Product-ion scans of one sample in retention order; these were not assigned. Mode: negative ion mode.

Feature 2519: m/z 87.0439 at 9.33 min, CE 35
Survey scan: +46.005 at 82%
strong (>30%): 87.044
medium (5-30%): 59.174 72.412 72.466 79.276
weak (<5%): 51.479 61.082 61.870 72.495

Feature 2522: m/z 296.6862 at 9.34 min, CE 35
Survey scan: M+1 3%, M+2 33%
strong (>30%): 80.916 296.687
medium (5-30%): 78.918
weak (<5%): 216.364

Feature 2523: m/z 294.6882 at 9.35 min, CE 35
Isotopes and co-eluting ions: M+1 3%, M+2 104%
strong (>30%): 78.918 294.689
medium (5-30%): 80.916

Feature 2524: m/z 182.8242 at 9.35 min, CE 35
strong (>30%): 78.918 80.916 182.824

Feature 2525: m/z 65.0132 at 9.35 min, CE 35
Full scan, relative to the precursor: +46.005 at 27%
strong (>30%): 65.013
weak (<5%): 64.006 64.969

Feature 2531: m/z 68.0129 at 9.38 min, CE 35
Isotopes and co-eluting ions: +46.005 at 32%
strong (>30%): 50.002 68.013
weak (<5%): 65.997

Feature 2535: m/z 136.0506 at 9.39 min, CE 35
strong (>30%): 78.918 96.032 109.040 136.051
medium (5-30%): 63.961 65.013 65.997 67.029 75.039 93.045 94.040 118.040

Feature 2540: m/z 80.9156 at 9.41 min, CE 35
strong (>30%): 80.916

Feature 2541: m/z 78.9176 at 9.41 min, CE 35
strong (>30%): 78.918

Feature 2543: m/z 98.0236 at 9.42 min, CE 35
strong (>30%): 98.024
medium (5-30%): 95.979
weak (<5%): 51.929

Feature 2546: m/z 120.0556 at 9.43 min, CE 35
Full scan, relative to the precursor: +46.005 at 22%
strong (>30%): 120.056
medium (5-30%): 80.916
weak (<5%): 65.013 79.029 87.934 100.917 110.858

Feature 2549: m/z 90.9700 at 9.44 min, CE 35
strong (>30%): 90.970
medium (5-30%): 50.002 64.018 74.990
weak (<5%): 59.013 59.966 61.980 64.006 65.013 75.961

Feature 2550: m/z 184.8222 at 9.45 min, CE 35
strong (>30%): 80.916 184.822

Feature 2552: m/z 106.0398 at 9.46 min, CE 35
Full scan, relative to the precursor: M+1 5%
strong (>30%): 106.040
medium (5-30%): 64.018 65.013
weak (<5%): 59.995 82.100 103.007

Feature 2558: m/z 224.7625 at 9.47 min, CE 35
strong (>30%): 224.762
medium (5-30%): 80.916
weak (<5%): 78.918 184.822

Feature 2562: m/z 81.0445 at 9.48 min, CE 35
strong (>30%): 80.916

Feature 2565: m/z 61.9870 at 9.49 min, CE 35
strong (>30%): 61.987
medium (5-30%): 61.995

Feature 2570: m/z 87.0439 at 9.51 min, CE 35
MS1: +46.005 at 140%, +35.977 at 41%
strong (>30%): 87.044
weak (<5%): 59.920 80.039

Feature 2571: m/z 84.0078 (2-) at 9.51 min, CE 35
strong (>30%): 53.901 57.033 58.872 69.353 72.722 76.926 79.526 79.575 87.269 93.146 95.634 96.818 104.305 123.683 130.403 138.929 141.264 164.582

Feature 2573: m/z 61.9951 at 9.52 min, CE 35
strong (>30%): 61.987
medium (5-30%): 61.995

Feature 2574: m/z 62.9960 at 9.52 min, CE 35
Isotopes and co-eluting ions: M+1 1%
strong (>30%): 62.996

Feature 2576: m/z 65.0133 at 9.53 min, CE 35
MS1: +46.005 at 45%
strong (>30%): 65.013
weak (<5%): 64.006 64.969

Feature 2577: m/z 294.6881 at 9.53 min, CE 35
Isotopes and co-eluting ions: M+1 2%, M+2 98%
strong (>30%): 78.918 294.689
medium (5-30%): 80.916

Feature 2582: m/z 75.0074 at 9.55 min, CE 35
strong (>30%): 75.008
medium (5-30%): 59.966
weak (<5%): 55.553 56.931 57.141 67.292 70.175 70.205 70.207 72.992 73.291 73.311 73.320

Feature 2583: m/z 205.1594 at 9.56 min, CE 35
strong (>30%): 205.159
weak (<5%): 56.995 61.987 78.918 80.916 166.053 189.128

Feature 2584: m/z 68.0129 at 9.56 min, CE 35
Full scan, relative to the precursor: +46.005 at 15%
strong (>30%): 50.002 68.013
weak (<5%): 65.997

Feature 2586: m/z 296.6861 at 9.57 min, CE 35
strong (>30%): 80.916 296.687
medium (5-30%): 78.918

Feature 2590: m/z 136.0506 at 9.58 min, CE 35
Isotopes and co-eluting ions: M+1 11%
strong (>30%): 78.918 109.040 118.040 136.051
medium (5-30%): 61.987 75.981 93.045 94.040 95.024 96.032 106.040

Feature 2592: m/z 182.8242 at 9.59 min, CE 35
strong (>30%): 78.918 80.916 182.824

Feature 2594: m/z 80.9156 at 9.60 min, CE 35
strong (>30%): 80.916

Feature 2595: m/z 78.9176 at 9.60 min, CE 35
strong (>30%): 78.918

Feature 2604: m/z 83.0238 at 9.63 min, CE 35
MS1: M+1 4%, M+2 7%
strong (>30%): 83.024
weak (<5%): 65.013 73.027 73.882 77.927

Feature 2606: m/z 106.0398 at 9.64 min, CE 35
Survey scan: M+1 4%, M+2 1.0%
strong (>30%): 106.040
medium (5-30%): 64.018 65.013
weak (<5%): 59.995 79.029

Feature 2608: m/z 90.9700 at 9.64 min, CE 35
strong (>30%): 90.970
medium (5-30%): 50.002 74.990
weak (<5%): 59.013 59.966 64.018 70.004 70.007 73.019 75.961 78.937 79.873

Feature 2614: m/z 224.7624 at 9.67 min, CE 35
strong (>30%): 224.763
medium (5-30%): 80.916
weak (<5%): 78.918 184.822

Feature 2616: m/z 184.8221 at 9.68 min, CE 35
strong (>30%): 80.916 184.822
weak (<5%): 78.918

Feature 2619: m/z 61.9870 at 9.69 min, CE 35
strong (>30%): 61.987
medium (5-30%): 61.995

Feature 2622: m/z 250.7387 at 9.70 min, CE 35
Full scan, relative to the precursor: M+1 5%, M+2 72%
strong (>30%): 78.918 80.916 250.739

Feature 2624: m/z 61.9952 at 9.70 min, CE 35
strong (>30%): 61.987
medium (5-30%): 61.995

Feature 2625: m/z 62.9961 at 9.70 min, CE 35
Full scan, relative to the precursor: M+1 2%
strong (>30%): 62.996
weak (<5%): 60.992

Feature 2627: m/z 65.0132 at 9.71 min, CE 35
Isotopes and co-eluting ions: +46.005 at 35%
strong (>30%): 65.013
weak (<5%): 64.005 64.969

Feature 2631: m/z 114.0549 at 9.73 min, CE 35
strong (>30%): 114.055
weak (<5%): 62.966 72.008 86.023 99.986 112.039

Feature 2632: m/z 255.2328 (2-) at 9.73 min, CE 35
strong (>30%): 255.233
medium (5-30%): 78.918 80.916 176.817 219.845
weak (<5%): 152.995 218.820

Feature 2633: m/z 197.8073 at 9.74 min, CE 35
strong (>30%): 160.841 162.838 197.808
weak (<5%): 78.918

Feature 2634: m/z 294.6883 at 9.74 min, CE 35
strong (>30%): 78.918 294.689
medium (5-30%): 80.916
weak (<5%): 155.001

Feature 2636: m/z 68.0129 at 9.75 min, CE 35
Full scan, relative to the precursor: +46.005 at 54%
strong (>30%): 50.002 68.013
weak (<5%): 50.972 55.279 65.997

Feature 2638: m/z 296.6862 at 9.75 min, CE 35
strong (>30%): 78.918 80.916 296.687

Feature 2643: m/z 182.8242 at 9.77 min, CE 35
strong (>30%): 78.918 80.916 182.824
medium (5-30%): 61.987

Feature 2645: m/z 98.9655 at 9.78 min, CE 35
strong (>30%): 60.992 69.894 82.953

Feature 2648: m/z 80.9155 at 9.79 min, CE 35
strong (>30%): 80.916

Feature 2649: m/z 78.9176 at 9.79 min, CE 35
strong (>30%): 78.918

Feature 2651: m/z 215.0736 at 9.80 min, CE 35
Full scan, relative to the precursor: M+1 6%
strong (>30%): 215.074
medium (5-30%): 65.957 66.965 78.918 80.916 134.864 136.862 144.000 147.100 149.116
weak (<5%): 92.049 93.053 94.980 138.039 139.042 142.996 144.008 155.001 158.008 159.011 177.903 178.902

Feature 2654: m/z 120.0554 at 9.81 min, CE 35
strong (>30%): 120.056
medium (5-30%): 61.987 80.916
weak (<5%): 65.013 65.997 79.029 88.044 105.032 114.001

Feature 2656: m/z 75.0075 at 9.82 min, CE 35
strong (>30%): 75.008
medium (5-30%): 59.966
weak (<5%): 59.393 69.600 71.563 72.651

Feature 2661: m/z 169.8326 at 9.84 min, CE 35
strong (>30%): 132.867 134.864
medium (5-30%): 169.833
weak (<5%): 78.918

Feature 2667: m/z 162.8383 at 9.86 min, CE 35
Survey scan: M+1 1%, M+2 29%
strong (>30%): 162.838
medium (5-30%): 80.916
weak (<5%): 78.918 82.040 121.051

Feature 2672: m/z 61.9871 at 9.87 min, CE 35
strong (>30%): 61.987
medium (5-30%): 61.995

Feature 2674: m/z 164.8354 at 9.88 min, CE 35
strong (>30%): 164.835
medium (5-30%): 121.028
weak (<5%): 61.987 80.916 82.040 149.009

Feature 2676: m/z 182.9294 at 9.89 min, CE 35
strong (>30%): 61.987 78.918 80.916 182.929

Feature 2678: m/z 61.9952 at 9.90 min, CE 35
strong (>30%): 61.987
medium (5-30%): 61.995

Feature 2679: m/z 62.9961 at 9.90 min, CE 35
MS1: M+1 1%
strong (>30%): 62.996
weak (<5%): 60.992

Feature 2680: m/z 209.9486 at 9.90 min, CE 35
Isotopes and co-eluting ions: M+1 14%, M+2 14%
strong (>30%): 61.987 209.949
medium (5-30%): 78.918 80.916 141.001 156.012
weak (<5%): 63.961 64.969

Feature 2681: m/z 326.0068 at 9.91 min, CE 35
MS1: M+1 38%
strong (>30%): 80.916 244.083
medium (5-30%): 150.055 167.058
weak (<5%): 77.075 78.918 110.060 116.942 126.155 140.070 149.814 182.081 200.092 223.130 226.072

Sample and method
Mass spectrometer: Q Exactive
Preparation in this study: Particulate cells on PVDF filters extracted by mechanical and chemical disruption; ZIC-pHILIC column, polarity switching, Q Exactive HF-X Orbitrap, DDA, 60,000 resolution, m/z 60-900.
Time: 24 hours
Method: HILIC negative mode DDA
Material: marine particulate matter on filter
Setting: Puget Sound seawater, 8 m depth, summer
Treatment: 13C7,15N-labelled homarine
Latitude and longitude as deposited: 48.15 N, 123.01 W
Dose: 90 nM
Study: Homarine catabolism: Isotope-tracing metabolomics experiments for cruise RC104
